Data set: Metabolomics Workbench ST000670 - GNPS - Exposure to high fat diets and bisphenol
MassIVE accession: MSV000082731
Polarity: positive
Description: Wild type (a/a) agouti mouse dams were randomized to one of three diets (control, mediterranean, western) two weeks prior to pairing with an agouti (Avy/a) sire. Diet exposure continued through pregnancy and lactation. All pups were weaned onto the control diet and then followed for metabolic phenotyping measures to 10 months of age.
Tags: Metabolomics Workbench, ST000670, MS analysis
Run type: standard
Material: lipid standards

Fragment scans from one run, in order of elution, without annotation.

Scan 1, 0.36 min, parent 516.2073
104.993:101
186.995:632
187.998:292
268.998:999
270.001:874
351.002:95
352.004:135
433.005:187
434.006:755
502.193:44
516.207:287

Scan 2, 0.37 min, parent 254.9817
90.971:176
104.988:999
132.994:95
172.969:456
173.068:566
177.018:191
186.983:626
191.136:114
195.066:57

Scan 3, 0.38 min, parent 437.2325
186.996:42
194.118:16
202.969:68
203.064:13
269.002:41
284.972:120
285.131:16
305.158:217
307.194:17
355.146:18
366.974:36
367.144:39
367.193:60
367.213:14
375.172:17
377.236:25
419.210:19
437.231:999

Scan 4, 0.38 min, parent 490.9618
186.996:35
244.954:32
269.001:86
273.111:24
284.975:53
285.065:27
305.159:58
314.945:39
326.956:32
327.004:42
355.100:28
367.212:28
408.960:136
437.173:73
437.233:999
437.296:31
437.345:24
490.961:105

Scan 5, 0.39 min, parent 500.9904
104.993:83
128.957:142
128.967:85
135.001:102
186.996:413
244.953:216
254.978:140
268.998:374
351.000:94
408.960:215
418.987:244
437.203:105
437.231:999
490.962:305
491.160:111
491.245:361
491.284:619
500.986:322

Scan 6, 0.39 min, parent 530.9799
120.967:73
186.995:265
202.970:194
268.999:438
284.973:438
366.977:288
367.028:78
418.986:187
433.005:85
437.222:371
448.977:413
491.282:90
491.360:112
500.991:91
501.280:114
501.380:315
514.194:138
530.982:999

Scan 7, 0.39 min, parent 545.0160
135.002:734
186.993:264
217.079:172
268.998:272
284.972:599
299.009:999
366.977:134
431.224:97
433.003:194
437.251:183
448.978:261
463.014:183
500.993:105
530.985:377
531.126:215
531.246:161
531.378:108
545.020:364

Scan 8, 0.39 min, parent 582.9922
128.951:363
135.002:267
186.997:423
217.083:327
254.980:288
269.000:999
299.010:940
299.089:336
366.976:266
419.017:284
433.006:347
500.988:311
530.982:576
545.009:625
545.312:778
545.358:389
545.393:941
582.988:872

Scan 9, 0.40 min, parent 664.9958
254.979:117
262.985:514
268.997:491
284.969:365
344.984:999
426.978:114
432.999:191
500.989:349
508.989:538
531.004:169
590.991:468
591.010:134
604.975:90
612.993:91
613.292:136
613.316:136
613.344:136
665.002:71

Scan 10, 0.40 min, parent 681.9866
250.980:127
255.008:128
262.984:130
268.991:410
284.968:135
344.982:521
432.991:167
448.986:113
508.982:843
515.009:606
590.995:455
591.391:195
591.413:260
612.989:859
613.339:132
665.334:276
665.420:999
681.979:558

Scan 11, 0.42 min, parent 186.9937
74.097:286
104.992:999
186.994:225

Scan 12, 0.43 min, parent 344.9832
104.992:147
198.988:33
199.024:21
215.091:27
215.125:192
220.968:22
262.981:999
266.917:22
315.174:20
328.082:140
328.206:40
344.984:740
